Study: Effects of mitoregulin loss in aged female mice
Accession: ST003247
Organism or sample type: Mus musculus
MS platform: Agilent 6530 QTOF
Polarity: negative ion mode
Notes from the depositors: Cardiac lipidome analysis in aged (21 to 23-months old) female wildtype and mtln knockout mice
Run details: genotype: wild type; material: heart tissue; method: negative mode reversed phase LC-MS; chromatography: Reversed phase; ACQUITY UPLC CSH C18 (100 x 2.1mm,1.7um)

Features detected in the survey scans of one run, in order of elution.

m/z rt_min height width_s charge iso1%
932.9 14.57 5.2e2 3 - -
827.6 14.57 2.7e2 6 - -
853.6 14.71 4.1e2 23 - -
778.6 14.71 2.9e2 17 - -
839.7 14.73 2.8e2 5 - -
855.6 14.74 4.9e2 37 - -
789.5 14.74 3.7e2 23 - -
851.7 14.74 2.9e2 7 - -
881.6 14.74 2.8e2 14 - -
865.7 14.76 2.9e2 9 - -
764.5 14.77 2.4e2 4 - -
802.6 14.79 4.2e2 34 - -
827.6 14.80 3.4e2 25 - -
805.6 14.80 3.3e2 18 - -
378.3 14.82 2.6e2 8 - -
830.6 14.83 5.2e2 23 - -
772.5 14.83 3.7e2 26 - -
195.8 14.86 2.9e2 9 - -
876.6 14.87 3.7e2 23 - -
867.7 14.87 3.0e2 11 - -
162.8 14.87 2.6e2 6 - -
855.7 14.88 3.0e2 11 - -
891.7 14.88 2.8e2 8 - -
1122.0 14.89 4.3e2 4 - -
874.6 14.89 3.8e2 18 - -
907.8 14.89 3.7e2 13 - -
197.8 14.89 3.7e2 14 - -
869.8 14.89 3.1e2 10 - -
881.8 14.90 3.7e2 10 - -
897.8 14.90 3.2e2 9 - -
905.8 14.90 3.2e2 8 - -
832.6 14.90 3.0e2 13 - -
895.8 14.92 3.9e2 11 - -
893.8 14.92 3.6e2 11 - -
919.8 14.92 3.4e2 8 - -
933.8 14.92 2.8e2 9 - -
909.8 14.93 4.6e2 11 - -
921.8 14.93 4.4e2 11 - -
883.8 14.93 3.7e2 9 - -
911.8 14.94 3.0e2 9 - -
828.6 14.94 2.6e2 6 - -
100.9 14.98 3.4e2 17 - -
923.8 14.98 3.3e2 10 - -
379.3 14.98 3.1e2 6 - -
341.9 14.99 2.8e2 12 - -
937.8 15.00 3.4e2 9 - -
935.8 15.00 3.1e2 11 - -
925.8 15.01 2.6e2 4 - -
947.8 15.02 2.7e2 7 - -
949.8 15.03 3.9e2 10 - -
951.8 15.03 3.4e2 6 - -
961.8 15.05 3.0e2 7 - -
963.8 15.06 3.3e2 8 - -
939.8 15.07 2.8e2 6 - -
977.9 15.14 3.1e2 8 - -
979.9 15.14 2.9e2 6 - -
991.9 15.16 2.8e2 6 - -
802.6 15.18 2.6e2 9 - -
446.6 15.19 5.3e2 76 - -
184.9 15.19 2.5e2 6 - -
119.9 15.21 3.2e2 12 - -
130.0 15.22 2.7e2 4 - -
100.9 15.22 2.6e2 8 - -
448.6 15.28 3.5e2 36 - -
181.1 15.43 4.5e2 53 - -
194.9 15.43 3.3e2 33 - -
130.0 15.63 3.0e2 14 - -
448.6 15.65 3.2e2 10 - -
852.6 15.88 3.1e2 11 - -
339.2 15.96 2.6e2 6 - -
852.6 16.05 2.9e2 11 - -
380.7 16.11 2.9e2 18 - -
181.1 16.25 3.0e2 15 - -
249.0 16.34 3.1e2 44 - -
852.6 16.34 2.9e2 6 - -
446.6 16.40 3.0e2 6 - -
339.2 16.44 3.3e2 19 - -
762.5 16.44 2.3e2 10 - -
325.2 16.78 4.7e2 189 - -
181.1 16.79 2.5e2 10 - -
852.6 16.94 2.3e2 9 - -
147.0 17.00 2.7e2 6 - -
854.6 17.06 2.8e2 17 - -
249.0 17.21 2.5e2 6 - -
446.6 17.30 3.1e2 44 - -
378.3 17.39 4.3e2 144 - -
311.2 17.45 4.8e2 127 - -
339.2 17.45 3.6e2 49 - -
249.0 17.46 2.5e2 9 - -
355.9 17.52 2.6e2 8 - -
491.4 17.59 3.5e2 69 - -
